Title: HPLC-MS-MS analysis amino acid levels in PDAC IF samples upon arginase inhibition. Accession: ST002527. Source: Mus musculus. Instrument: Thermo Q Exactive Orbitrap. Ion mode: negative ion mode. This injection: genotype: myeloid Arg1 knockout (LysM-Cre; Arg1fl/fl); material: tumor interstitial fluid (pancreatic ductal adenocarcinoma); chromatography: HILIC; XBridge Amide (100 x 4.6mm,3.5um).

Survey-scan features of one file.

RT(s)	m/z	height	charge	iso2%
547	137.0965	1.3e5	-	-
547	397.1737	1.2e5	-	-
547	208.9857	1.1e5	-	-
547	274.1044	1.1e5	-	-
547	186.0381	9.5e4	-	-
547	253.0375	9.2e4	-	-
547	475.1303	8.3e4	-	-
547	288.1545	6.6e4	-	-
547	185.0566	6.3e4	-	-
547	349.1145	5.9e4	-	-
547	130.0805	5.8e4	-	-
547	171.0412	5.7e4	-	-
547	175.0854	4.8e4	-	-
547	226.0124	3.8e4	-	-
547	83.0142	3.6e4	-	-
548	446.1516	4.9e5	-	-
548	134.0472	3.0e5	-	-
548	431.1409	2.7e5	-	-
548	450.1590	2.5e5	-	-
548	168.0779	2.3e5	-	-
548	496.1782	1.6e5	-	-
548	155.0593	1.2e5	-	-
548	137.0359	1.1e5	-	-
548	473.1628	1.0e5	-	-
548	210.0285	9.5e4	-	-
548	92.9280	6.9e4	-	-
548	75.0130	6.9e4	-	-
548	227.1036	6.3e4	-	-
548	175.0735	6.3e4	-	-
548	487.1779	6.2e4	-	-
548	326.1109	6.1e4	-	-
548	94.9250	5.8e4	-	-
548	196.9941	5.8e4	-	-
548	138.1037	5.5e4	-	-
548	126.9050	5.3e4	-	-
548	157.0505	4.8e4	-	-
548	110.0466	4.5e4	-	-
548	110.0723	4.1e4	-	-
548	165.0777	3.7e4	-	-
548	119.0252	3.7e4	-	-
